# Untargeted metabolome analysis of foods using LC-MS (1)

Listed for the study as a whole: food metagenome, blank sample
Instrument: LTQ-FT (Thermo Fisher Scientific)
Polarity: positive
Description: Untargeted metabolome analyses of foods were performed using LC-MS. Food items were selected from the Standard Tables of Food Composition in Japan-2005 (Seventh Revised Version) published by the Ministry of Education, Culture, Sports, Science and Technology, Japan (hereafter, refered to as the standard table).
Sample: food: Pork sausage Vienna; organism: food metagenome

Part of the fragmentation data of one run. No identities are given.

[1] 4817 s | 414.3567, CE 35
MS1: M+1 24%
224.9382:10 252.1522:2 252.9988:13 271.3243:3 355.3612:100

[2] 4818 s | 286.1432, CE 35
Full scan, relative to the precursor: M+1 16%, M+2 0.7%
134.9171:2 200.9784:100

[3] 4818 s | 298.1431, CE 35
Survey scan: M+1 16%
97.9396:5 149.9715:6 227.0294:100

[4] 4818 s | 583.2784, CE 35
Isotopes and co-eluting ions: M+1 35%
286.1110:45 297.2841:29 298.2787:100 343.2789:46 344.3506:8 402.3978:35 510.4544:12 523.3157:14 548.1747:9 564.6264:16 565.4319:80 566.3311:32 568.4192:52 569.3972:21

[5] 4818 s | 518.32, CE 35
184.0621:20 500.4215:100

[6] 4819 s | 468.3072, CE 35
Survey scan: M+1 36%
184.0771:19 450.4150:100

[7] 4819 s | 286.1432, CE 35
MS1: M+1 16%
134.9201:2 200.9943:100

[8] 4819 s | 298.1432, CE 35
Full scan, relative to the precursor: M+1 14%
98.0081:5 149.9084:5 227.0467:100 279.1220:2

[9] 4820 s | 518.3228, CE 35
184.0127:17 500.4300:100

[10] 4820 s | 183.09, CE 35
106.9018:2 122.9185:3 128.9629:12 141.9689:6 146.8866:42 155.2008:2 165.0018:100

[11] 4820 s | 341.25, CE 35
189.1411:2 245.2217:2 247.2452:3 323.2719:100

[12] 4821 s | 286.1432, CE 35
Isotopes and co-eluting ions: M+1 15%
135.0717:2 201.0443:100

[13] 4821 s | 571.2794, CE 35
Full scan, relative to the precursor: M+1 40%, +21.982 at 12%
201.0014:7 286.1913:100 400.1461:3 457.2106:3 485.3243:12 486.2860:6 524.3034:4 525.2287:3 552.4146:4 553.2947:2

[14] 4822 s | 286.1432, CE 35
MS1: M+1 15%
134.9610:3 201.0169:100 202.0334:42

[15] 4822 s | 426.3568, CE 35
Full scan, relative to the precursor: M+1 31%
156.9395:12 195.1532:12 227.1105:14 241.1618:16 247.3047:40 255.1310:32 265.2726:71 266.2980:19 269.1320:41 283.1959:43 297.1641:39 311.1339:44 367.2375:100 368.3184:21

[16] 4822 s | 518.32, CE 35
184.0641:16 500.3615:100

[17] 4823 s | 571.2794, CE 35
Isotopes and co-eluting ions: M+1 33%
201.0716:7 286.2028:100

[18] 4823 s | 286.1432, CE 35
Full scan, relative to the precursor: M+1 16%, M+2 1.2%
134.9585:3 201.0540:100 202.0333:67

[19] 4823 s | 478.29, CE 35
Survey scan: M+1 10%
306.3221:4 337.3296:85 341.3879:4 343.3911:18 393.3793:3 405.3488:4 416.9719:5 419.1570:6 423.3598:19 443.3240:4 444.9491:3 450.3488:7 451.3503:14 460.2747:100

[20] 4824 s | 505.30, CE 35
270.2759:2 272.2795:2 288.2208:3 333.3486:4 362.3043:21 363.3862:18 364.4270:26 443.5101:3 444.3547:9 474.3556:3 485.3018:8 486.4714:24 487.3842:100

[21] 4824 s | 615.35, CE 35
342.8818:2 414.1815:2 415.0502:5 434.1806:4 449.3152:2 450.3326:9 456.2885:3 480.3240:3 484.3768:5 502.3181:100 554.4421:3 555.3992:5 569.4492:13 597.3557:43

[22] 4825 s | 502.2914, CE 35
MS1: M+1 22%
269.2939:5 287.3215:5 361.3812:43 441.3130:11 484.2235:100

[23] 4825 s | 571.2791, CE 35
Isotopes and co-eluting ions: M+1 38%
198.9975:6 201.1205:10 286.2583:100 313.3314:2 351.1970:2 485.2546:3 500.5411:3 553.2642:6

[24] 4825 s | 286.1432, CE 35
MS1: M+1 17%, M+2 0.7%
135.0064:4 201.0611:100 202.0515:60

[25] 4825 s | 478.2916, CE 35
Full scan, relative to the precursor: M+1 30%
239.2185:3 337.2666:69 343.1857:14 417.3254:2 423.2085:2 435.3415:2 460.2474:100

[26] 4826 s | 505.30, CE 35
272.2844:3 362.3312:16 363.2658:9 364.3893:26 443.2760:2 444.4651:10 485.2011:5 487.2108:100

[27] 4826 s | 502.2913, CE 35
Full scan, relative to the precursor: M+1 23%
269.2297:4 287.2600:5 361.3688:46 441.2843:9 484.2052:100

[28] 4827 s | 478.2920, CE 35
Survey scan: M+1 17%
337.3536:51 343.2247:2 417.0700:3 423.2754:3 460.3308:100

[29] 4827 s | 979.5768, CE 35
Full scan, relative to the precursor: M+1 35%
361.3637:6 478.2598:9 483.5826:5 484.4658:9 502.2646:100 519.2237:4 549.1833:4 685.0472:15 787.3862:5 861.1001:8 901.5142:5 943.2957:10 947.3142:4 949.1450:4

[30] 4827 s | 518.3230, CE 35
184.0828:18 472.1360:2 500.3694:30 501.4241:100

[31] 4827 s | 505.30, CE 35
192.8227:3 288.3246:4 363.2878:17 364.3936:17 441.4272:3 443.1808:2 443.8437:2 444.4455:8 459.2921:2 474.2593:3 484.4096:4 485.5367:6 486.3000:52 487.2509:100

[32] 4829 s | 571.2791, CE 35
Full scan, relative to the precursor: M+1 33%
201.0691:7 286.1400:100 287.0890:89 296.8344:7 425.2983:6 467.3000:6 479.2321:5 496.1985:10 500.6801:5 512.6025:5 526.7404:4 553.6791:6 554.4192:7 555.0419:9

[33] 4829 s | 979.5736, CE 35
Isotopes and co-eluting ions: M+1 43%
361.2495:2 365.1491:3 478.3104:38 502.2377:100 530.7811:4 899.1409:9 947.5489:7 960.5016:8

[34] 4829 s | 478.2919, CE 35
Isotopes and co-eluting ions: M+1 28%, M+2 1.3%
286.2312:2 338.3200:39 343.2391:3 344.2670:2 388.3308:2 417.1973:2 418.2486:5 423.0890:3 450.8314:5 451.4834:6 461.2885:100 462.2752:2

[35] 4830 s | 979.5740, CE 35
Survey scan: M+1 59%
478.2966:65 484.2387:9 502.3554:100 623.4927:3 663.4251:2 781.8461:3 799.4489:4 899.1180:8 918.4937:7 962.8594:2

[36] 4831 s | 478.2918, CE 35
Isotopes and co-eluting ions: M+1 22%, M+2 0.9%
337.3100:17 338.2964:62 417.1960:2 418.1594:4 423.3927:3 450.4650:3 451.3495:12 460.3607:29 461.2486:100

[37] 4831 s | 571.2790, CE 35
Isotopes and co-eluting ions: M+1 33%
201.1475:6 201.9722:9 286.2958:100 287.2230:72 364.4494:4 425.4071:8 466.2356:5 486.3205:7 513.4372:5 526.2962:6 545.4409:9 554.1609:11 557.1447:7 563.5364:5

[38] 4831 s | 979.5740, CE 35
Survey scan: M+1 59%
441.2368:11 478.2572:25 479.3524:10 484.1318:13 502.3210:100 503.2887:57 526.5297:6 607.9822:5 812.2214:4 839.2281:4 908.6730:4 912.2195:5 919.6192:20 949.3975:9

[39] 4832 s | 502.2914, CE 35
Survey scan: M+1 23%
270.3140:4 287.2446:3 288.2500:3 361.3313:19 362.3041:47 441.2567:5 442.2953:11 484.4638:50 485.3532:100

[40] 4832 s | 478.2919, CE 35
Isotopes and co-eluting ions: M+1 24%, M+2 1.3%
263.2615:3 264.2245:4 337.2986:29 338.3135:40 418.1500:4 460.2185:50 461.3631:100

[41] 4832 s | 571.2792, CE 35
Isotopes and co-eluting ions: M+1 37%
201.0744:13 202.1807:6 228.1026:3 286.1739:100 287.2748:50 351.1033:2 401.3634:2 409.2863:3 425.4052:5 484.5224:3 535.5281:10 540.7168:6 553.2586:12 554.4236:13

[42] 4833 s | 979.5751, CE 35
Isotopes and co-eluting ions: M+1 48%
361.0326:30 362.1592:4 460.0643:17 478.2611:29 479.4009:16 497.4376:12 502.2412:100 503.1779:19 611.5001:8 862.8176:19 918.4232:4 919.5671:42

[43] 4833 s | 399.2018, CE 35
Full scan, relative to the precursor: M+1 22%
148.9886:5 267.7856:4 286.2896:100 297.2184:5 310.3201:7 311.2961:7 316.8741:4 325.3442:11 337.2933:7 340.2561:6 341.3495:6 367.3872:7 381.2859:36 389.8576:11

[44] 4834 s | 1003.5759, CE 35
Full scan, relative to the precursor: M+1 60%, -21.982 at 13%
484.0598:7 502.2722:100 659.5232:6 687.1116:6 721.4284:4 828.8488:12 881.5015:9 882.3086:4 899.3069:10 927.5283:5 929.2644:26 942.7170:45 967.5508:18 985.4271:31

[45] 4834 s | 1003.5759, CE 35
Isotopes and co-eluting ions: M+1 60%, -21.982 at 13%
424.7383:15 502.3576:100 597.4950:26 615.5898:90 630.4219:29 668.4073:18 673.3361:17 779.5654:21 881.4376:21 986.7793:27 987.6981:7

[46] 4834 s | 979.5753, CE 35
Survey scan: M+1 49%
330.2459:7 460.4561:33 478.2511:94 479.2285:54 484.4041:35 485.3699:12 502.1974:100 503.1522:58 549.3085:5 655.0294:4 700.6093:4 804.9636:14 882.4835:7 941.4547:8

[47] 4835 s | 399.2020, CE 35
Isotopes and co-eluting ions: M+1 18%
232.8240:5 235.0844:7 265.0741:6 269.2563:13 281.9949:5 286.1780:100 299.1942:6 327.3608:7 339.2687:7 357.4083:21 363.2378:7 381.1912:62 383.1672:6 384.3191:8

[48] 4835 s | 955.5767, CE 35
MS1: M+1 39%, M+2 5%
337.4128:16 460.2148:9 477.7755:4 478.3923:100 801.4329:3 877.5570:8 924.7642:4 937.0096:4

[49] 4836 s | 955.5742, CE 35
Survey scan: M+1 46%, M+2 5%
416.8649:4 460.1932:14 478.2929:100 478.9602:3 745.1222:2 815.5104:2 854.5569:3 869.0528:3 896.6874:5 898.3802:3 909.5727:16 924.7720:3 936.0388:2 937.4089:4

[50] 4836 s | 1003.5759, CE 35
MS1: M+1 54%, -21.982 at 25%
502.3124:69 514.8727:20 529.3240:100 645.6111:21 692.5301:50 696.0358:34 808.2582:34 837.7217:32 873.8938:18 883.8779:48 913.4803:35 918.2113:32 921.5745:56 966.8677:39

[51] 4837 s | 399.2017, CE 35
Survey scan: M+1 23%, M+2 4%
161.1706:8 254.9376:27 264.8103:12 283.1044:12 284.3135:10 286.1084:100 297.2499:7 299.9252:14 309.3528:67 311.3701:14 341.1095:7 357.0636:15 367.1190:8 381.3697:47

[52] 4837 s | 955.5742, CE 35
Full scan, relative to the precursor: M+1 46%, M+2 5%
273.7248:4 337.3156:3 417.4349:5 460.3912:8 461.3690:10 478.3192:85 479.3887:100 522.1306:3 526.8328:3 614.1395:5 894.6979:50 895.4715:25 900.0255:3 923.2179:14

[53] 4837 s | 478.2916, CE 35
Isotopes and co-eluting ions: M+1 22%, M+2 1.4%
299.2181:41 337.2707:17 338.2830:39 339.3291:36 418.2296:3 419.2915:8 451.9901:5 460.6612:9 461.2944:52 462.2878:100

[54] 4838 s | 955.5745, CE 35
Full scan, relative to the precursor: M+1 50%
337.3346:7 460.2642:12 478.2064:100 825.9028:2 865.9163:2 937.3880:2

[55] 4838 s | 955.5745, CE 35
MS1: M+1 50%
337.2972:9 418.0842:3 460.1556:9 461.3400:9 478.2729:100 479.3038:27 747.7933:2 777.4942:8 833.4389:3 870.7347:18 898.7974:5 923.1257:8 924.1498:10 938.2077:4

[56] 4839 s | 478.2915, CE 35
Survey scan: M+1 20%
299.2487:38 337.3770:14 338.3344:18 339.3752:46 419.1132:5 460.2108:4 461.4568:28 462.3640:100

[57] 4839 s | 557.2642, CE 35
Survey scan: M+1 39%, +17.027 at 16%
201.0821:21 272.2128:100 286.1183:79 337.2748:3 401.1425:3 430.2122:5 444.3317:2 472.2288:17 486.2877:10 495.1961:2 521.3580:2 538.3905:4 539.0739:3 539.6893:3

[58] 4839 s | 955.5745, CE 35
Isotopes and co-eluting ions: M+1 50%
337.3632:19 461.2211:21 478.1505:64 479.2564:100 480.3840:71 496.9103:9 561.1501:10 592.2157:15 599.2430:12 671.2869:16 765.8382:13 894.5421:15 897.0981:19 915.8353:22

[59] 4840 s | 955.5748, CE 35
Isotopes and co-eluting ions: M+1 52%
337.3351:9 460.2753:14 478.2079:100 479.2901:14

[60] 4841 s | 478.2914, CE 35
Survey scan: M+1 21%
299.2037:15 337.4180:15 338.3457:50 418.1115:6 419.2036:3 461.2462:100 462.3397:73

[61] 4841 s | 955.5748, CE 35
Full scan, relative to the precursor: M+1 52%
337.4117:61 338.3458:8 339.3373:19 460.1547:10 461.3093:21 462.1609:9 478.3267:54 479.3492:100 480.2829:60 508.4991:12 643.7766:22 917.3578:30 938.4669:9 939.8248:20

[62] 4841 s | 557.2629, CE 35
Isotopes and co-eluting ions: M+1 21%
201.0940:21 272.1281:100 286.2667:85 337.2889:9 417.1649:2 430.1641:10 435.3295:2 444.3144:10 472.2584:23 486.3109:8 495.2013:2 538.2002:5 539.3725:4 541.3057:3

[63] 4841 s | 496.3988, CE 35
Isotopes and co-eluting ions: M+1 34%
162.9830:67 207.2018:78 243.2598:40 275.1122:66 321.2343:43 332.1213:31 410.0552:57 411.1798:45 419.5135:48 423.3582:43 436.4770:36 478.3037:41 479.3323:100 487.5340:36

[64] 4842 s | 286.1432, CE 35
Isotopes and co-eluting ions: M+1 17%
201.0130:100

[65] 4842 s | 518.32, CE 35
184.0358:17 500.3715:100

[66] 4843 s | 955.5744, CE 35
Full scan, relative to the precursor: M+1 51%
292.8665:9 320.1347:7 339.3819:11 460.3388:17 462.1927:16 478.4389:100 479.1865:94 480.1650:18 572.8717:8 727.3101:8 870.9231:19 895.6968:8 925.4490:26 939.7749:7

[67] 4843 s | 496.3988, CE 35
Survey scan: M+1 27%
143.9686:22 160.8656:28 227.2018:24 293.3554:46 299.2815:41 307.2355:30 343.2207:26 345.2253:23 419.3235:42 436.4356:29 437.3023:31 455.1094:21 478.3364:100 487.0973:37

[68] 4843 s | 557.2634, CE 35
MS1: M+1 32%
201.1651:26 272.2201:100 278.9327:5 286.1778:95 327.1670:4 350.0798:4 357.0792:8 401.2137:13 430.3866:15 472.3026:36 486.0980:9 537.9014:7 538.6990:11 539.5052:8

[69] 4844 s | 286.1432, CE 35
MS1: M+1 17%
134.9704:2 201.0241:100

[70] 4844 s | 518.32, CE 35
184.1635:25 473.3547:3 500.3447:100

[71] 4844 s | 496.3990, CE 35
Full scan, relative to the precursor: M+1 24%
151.1705:47 180.8786:28 191.1422:46 201.2416:26 205.1581:33 275.2101:100 293.1659:62 299.3691:69 307.1452:25 317.3709:65 419.4499:30 436.5237:27 437.4611:72 487.1314:42

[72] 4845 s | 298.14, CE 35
97.9487:6 150.1286:4 227.0761:100 279.2302:7

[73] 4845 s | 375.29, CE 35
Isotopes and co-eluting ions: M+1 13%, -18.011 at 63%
122.9397:4 179.0594:8 191.1967:6 251.3065:4 261.1881:4 290.1077:3 304.3124:9 307.9282:3 320.3939:3 329.1106:3 340.9866:3 357.3349:100 358.1994:9 360.2679:8

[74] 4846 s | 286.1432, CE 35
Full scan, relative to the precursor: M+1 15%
134.9559:3 201.0417:100

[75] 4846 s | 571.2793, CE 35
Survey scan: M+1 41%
201.1907:7 286.1855:100 311.3370:3 409.1609:2 453.4710:4 458.1824:3 508.2899:4 553.3858:3 554.5205:2 561.8556:2

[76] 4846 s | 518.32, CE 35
184.0556:16 500.3320:100

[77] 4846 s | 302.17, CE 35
134.9271:13 161.1340:3 173.0349:8 180.1165:27 201.0392:54 203.0316:100 211.1215:2 229.0352:23 231.0785:3 284.1475:13

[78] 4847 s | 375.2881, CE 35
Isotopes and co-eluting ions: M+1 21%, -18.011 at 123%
221.0537:2 251.2920:2 255.1362:3 289.7293:4 314.9798:2 339.3755:6 342.9485:2 357.3213:100 359.3977:2 361.1563:4

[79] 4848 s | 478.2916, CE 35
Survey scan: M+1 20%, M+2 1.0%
263.2430:2 337.3101:54 417.0357:5 460.1867:100

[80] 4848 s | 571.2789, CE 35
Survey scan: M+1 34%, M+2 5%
200.9521:8 286.1559:100 486.1201:2 516.5972:3 529.8389:2 533.3187:5 552.1287:4 553.2399:8

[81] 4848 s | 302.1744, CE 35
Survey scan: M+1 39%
135.1054:12 161.0446:3 172.9124:4 180.0666:19 187.0493:2 199.1665:3 201.0321:57 203.0947:100 211.1539:2 229.1238:29 284.1670:13

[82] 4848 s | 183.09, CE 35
128.9657:11 146.8481:48 164.9960:100

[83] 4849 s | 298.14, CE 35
97.9356:5 149.9899:3 227.0058:100 279.1774:7

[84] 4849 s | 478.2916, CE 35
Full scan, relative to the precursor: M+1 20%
263.2355:3 337.3485:47 417.0968:3 460.2296:100

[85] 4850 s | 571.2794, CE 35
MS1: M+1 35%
201.0839:7 286.2298:100 299.0238:3 470.9417:4 488.1053:2 488.8929:2 497.4233:2 507.3835:4 532.3307:2 533.2366:2 535.1094:4 552.4749:3 553.3287:6

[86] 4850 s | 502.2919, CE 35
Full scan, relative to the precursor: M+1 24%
269.3329:3 361.3488:58 441.3829:9 459.3117:5 484.2444:100

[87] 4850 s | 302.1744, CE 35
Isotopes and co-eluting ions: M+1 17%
134.9552:14 148.9611:2 160.9335:3 172.9072:6 180.0397:16 187.0760:3 201.1047:53 203.0414:100 229.0178:21 231.2509:3 284.1448:14

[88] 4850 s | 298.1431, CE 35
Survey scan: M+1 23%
97.9924:6 150.1100:4 227.0025:100 279.1594:3 280.2224:2

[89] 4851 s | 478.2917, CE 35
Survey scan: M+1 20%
263.3299:3 337.3161:51 417.2113:4 460.2357:100

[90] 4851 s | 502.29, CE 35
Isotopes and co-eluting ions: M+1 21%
269.2908:5 287.2594:5 361.2982:63 404.2817:2 441.2471:11 458.2730:4 459.3065:4 483.5002:4 484.1860:100

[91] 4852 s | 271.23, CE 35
110.9525:4 125.1120:2 143.0264:5 156.9518:8 169.1346:4 170.9763:3 183.1151:3 201.1855:4 217.1539:3 235.1897:52 243.1629:3 253.1083:100
